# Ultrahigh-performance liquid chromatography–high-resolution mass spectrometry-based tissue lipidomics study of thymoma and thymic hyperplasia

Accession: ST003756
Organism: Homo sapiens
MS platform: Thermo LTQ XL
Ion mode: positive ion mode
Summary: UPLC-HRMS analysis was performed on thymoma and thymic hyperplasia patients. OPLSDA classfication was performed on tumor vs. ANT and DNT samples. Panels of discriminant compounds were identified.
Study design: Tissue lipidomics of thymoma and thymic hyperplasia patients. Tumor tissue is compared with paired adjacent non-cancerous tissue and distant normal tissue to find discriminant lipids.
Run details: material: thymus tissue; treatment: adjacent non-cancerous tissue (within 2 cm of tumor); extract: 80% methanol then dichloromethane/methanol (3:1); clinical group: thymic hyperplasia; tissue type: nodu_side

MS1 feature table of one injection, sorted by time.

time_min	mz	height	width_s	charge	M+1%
17.03	841.847	5.5e4	8	1	64
17.03	848.726	4.6e4	5	1	79
17.03	876.744	3.9e4	8	-	-
17.03	895.711	3.6e4	9	1	60
17.03	874.643	3.4e4	4	3	83
17.03	901.861	3.0e4	8	1	73
17.03	198.687	3.0e4	10	-	-
17.03	198.695	1.6e4	7	-	-
17.03	857.755	1.3e4	7	-	-
17.03	815.830	1.2e4	5	-	-
17.03	601.459	1.2e4	9	-	-
17.03	886.903	1.1e4	6	1	77
17.03	100.092	1.0e4	7	-	-
17.03	320.974	8.2e3	9	-	-
17.04	879.736	8.7e4	10	1	77
17.04	196.804	4.7e4	5	-	-
17.04	905.751	4.4e4	12	-	-
17.04	921.725	1.9e4	11	1	80
17.04	198.697	1.2e4	9	-	-
17.04	849.827	1.1e4	10	-	-
17.06	102.091	9.2e4	183	-	-
17.06	856.774	1.7e4	6	1	73
17.06	867.863	7.4e3	7	-	-
17.07	870.753	1.1e4	12	-	-
17.07	907.760	9.7e3	3	-	-
17.09	102.981	4.4e4	9	-	-
17.09	978.844	2.6e4	8	1	62
17.09	214.089	2.0e4	16	-	-
17.10	103.092	2.1e4	6	-	-
17.12	914.813	9.0e4	7	1	51
17.12	980.859	3.8e4	8	1	63
17.12	105.872	7.5e3	4	-	-
17.14	116.143	5.7e4	12	-	-
17.14	436.340	4.0e4	10	-	-
17.14	942.844	2.4e4	8	1	60
17.14	867.737	8.8e3	6	1	53
17.14	101.871	8.0e3	5	-	-
17.14	500.275	7.7e3	7	-	-
17.15	324.216	5.3e4	9	-	-
17.15	221.059	2.4e4	16	-	-
17.15	880.831	8.7e3	4	-	-
17.17	829.723	1.6e4	5	1	42
17.17	874.743	1.2e4	4	-	-
17.20	748.524	7.7e3	7	-	-
17.22	526.291	2.7e4	7	1	28
17.23	103.316	2.0e4	7	-	-
17.23	100.761	1.9e4	8	-	-
17.23	167.154	1.1e4	9	-	-
17.23	544.337	7.6e3	8	-	-
17.25	877.890	2.9e4	6	-	-
17.25	273.493	2.5e4	9	-	-
17.25	877.928	1.4e4	6	-	-
17.25	1152.923	1.3e4	10	1	100
17.26	881.753	7.9e4	10	1	59
17.26	903.850	5.9e4	8	1	80
17.26	907.767	3.9e4	10	-	-
17.26	878.781	3.7e4	5	-	-
17.26	219.203	3.6e4	6	2	23
17.26	897.727	3.1e4	8	1	82
17.26	198.691	3.0e4	4	-	-
17.26	225.707	2.3e4	6	2	44
17.26	881.822	2.2e4	7	-	-
17.26	219.453	2.1e4	6	-	-
17.26	877.701	2.0e4	6	-	-
17.26	794.753	1.9e4	5	-	-
17.26	903.901	1.9e4	6	1	83
17.26	906.813	1.9e4	6	-	-
17.26	429.278	1.8e4	4	-	-
17.26	923.741	1.8e4	9	1	49
17.26	903.727	1.6e4	6	1	84
17.26	877.132	1.2e4	5	2	76
17.26	219.328	1.0e4	5	-	-
17.26	934.852	1.0e4	7	-	-
17.26	871.714	9.2e3	8	-	-
17.26	1142.277	9.1e3	5	-	-
17.26	986.907	8.6e3	5	-	-
17.26	859.765	8.1e3	7	-	-
17.26	198.697	7.8e3	8	-	-
17.28	196.799	3.9e4	5	-	-
17.28	283.741	2.9e4	6	-	-
17.28	877.684	1.9e4	6	-	-
17.28	877.016	1.7e4	6	-	-
17.28	876.540	1.6e4	5	-	-
17.28	917.823	1.5e4	5	-	-
17.28	877.939	1.5e4	5	-	-
17.28	854.792	1.5e4	4	-	-
17.28	198.694	1.4e4	5	-	-
17.28	877.054	1.2e4	8	-	-
17.28	212.699	1.1e4	6	-	-
17.28	225.957	1.1e4	7	-	-
17.28	877.216	1.1e4	5	-	-
17.28	928.800	9.8e3	9	-	-
17.28	965.855	9.8e3	10	-	-
17.28	315.384	8.1e3	9	-	-
17.28	196.720	7.8e3	4	-	-
17.28	196.880	7.6e3	4	-	-
17.28	241.466	7.4e3	7	-	-
17.29	956.860	6.9e4	12	1	81
17.29	103.540	6.5e4	10	-	-
17.29	879.836	4.0e4	5	-	-
17.29	876.914	3.5e4	6	1	53
17.29	902.737	3.1e4	8	1	67
17.29	902.887	2.5e4	8	1	52
17.29	902.937	2.1e4	8	-	-
17.29	902.687	1.8e4	7	-	-
17.29	902.964	1.7e4	4	-	-
17.29	876.641	1.7e4	6	3	136
17.29	902.718	1.6e4	10	-	-
17.29	877.672	1.4e4	6	-	-
17.29	904.690	1.2e4	4	-	-
17.29	429.270	1.2e4	9	-	-
17.29	960.895	1.0e4	10	1	56
17.29	904.703	9.6e3	5	-	-
17.29	603.474	9.3e3	11	-	-
17.29	158.081	7.5e3	10	-	-
17.31	858.789	4.2e4	5	1	41
17.31	902.873	2.9e4	7	1	57
17.31	908.771	2.7e4	10	1	49
17.31	851.752	2.3e4	6	-	-
17.31	198.685	1.6e4	9	-	-
17.31	850.839	1.5e4	6	-	-
17.31	528.306	1.4e4	6	-	-
17.31	869.879	1.0e4	5	-	-
17.32	1128.924	4.9e4	7	1	77
17.32	832.773	2.6e4	5	1	57
17.32	520.337	2.3e4	7	-	-
17.32	855.739	2.1e4	10	1	80
17.32	884.803	1.5e4	5	1	60
17.32	871.757	9.5e3	9	-	-
17.32	924.798	9.5e3	14	1	63
17.32	980.859	8.6e3	8	1	67
17.34	750.540	3.8e4	6	1	39
17.34	196.803	2.2e4	5	-	-
17.34	829.723	7.9e3	9	1	43
17.35	724.525	8.4e4	6	1	40
17.35	784.751	8.4e3	7	-	-
17.38	167.154	8.6e4	3	-	-
17.38	982.875	1.4e4	8	1	62
17.40	916.829	9.6e4	7	1	45
17.40	700.525	7.9e4	6	1	35
17.40	944.859	3.4e4	7	1	61
17.40	860.805	1.3e4	9	-	-
17.40	897.770	7.4e3	9	-	-
17.43	504.306	9.5e3	8	-	-
17.45	857.754	2.1e4	6	1	47
17.45	894.835	1.4e4	9	-	-
17.46	116.143	5.8e4	13	-	-
17.46	121.119	8.4e3	8	-	-
17.50	530.322	2.3e4	7	1	32
17.50	526.290	1.3e4	6	-	-
17.51	103.429	3.5e4	8	-	-
17.51	103.540	2.0e4	6	3	28
17.51	904.875	1.7e4	10	1	67
17.51	984.891	8.1e3	11	1	72
17.53	103.653	8.3e4	8	-	-
17.53	103.764	4.9e4	8	-	-
17.55	102.091	6.8e4	22	-	-
17.55	909.784	4.3e4	8	1	53
17.55	883.769	3.1e4	8	1	53
17.55	925.757	1.4e4	7	1	50
17.55	1104.924	1.2e4	8	1	82
17.55	1130.942	1.2e4	8	1	93
17.55	879.850	1.1e4	9	-	-
17.55	906.815	9.5e3	4	-	-
17.56	196.801	1.4e4	5	-	-
17.56	834.788	1.1e4	7	-	-
17.56	899.744	8.8e3	6	1	58
17.56	273.493	8.6e3	11	-	-
17.56	1156.957	7.8e3	9	-	-
17.58	860.804	1.6e4	7	1	43
17.58	886.818	8.7e3	7	1	76
17.59	752.556	5.9e4	6	1	41
17.63	728.556	6.2e4	7	1	36
17.63	480.306	6.1e4	7	1	13
17.63	702.541	2.9e4	6	1	39
17.63	836.803	1.2e4	8	1	48
17.63	786.765	9.2e3	8	1	57
17.64	862.819	1.0e4	9	1	58
17.64	888.835	8.1e3	9	1	60
17.66	892.830	6.0e4	8	1	55
17.66	918.845	3.2e4	9	1	65
17.66	946.876	1.7e4	10	1	60
17.68	866.815	3.0e4	11	1	58
17.68	920.860	2.7e4	9	1	83
17.68	944.859	8.2e3	8	-	-
17.71	100.986	2.0e4	6	-	-
17.71	885.784	1.1e4	16	1	75
17.76	959.879	1.5e4	10	-	-
17.78	960.892	6.9e4	7	1	51
17.78	103.653	8.8e3	5	-	-
17.80	100.762	3.9e4	6	-	-
17.80	100.874	2.2e4	5	-	-
17.80	103.877	1.9e4	5	-	-
17.80	986.908	1.4e4	7	1	52
17.80	103.988	9.4e3	5	-	-
17.81	911.799	1.1e4	7	1	60
17.85	116.143	6.8e4	16	-	-
17.87	480.306	1.4e4	7	-	-
17.87	196.801	8.7e3	9	-	-
17.88	730.570	8.9e3	8	-	-
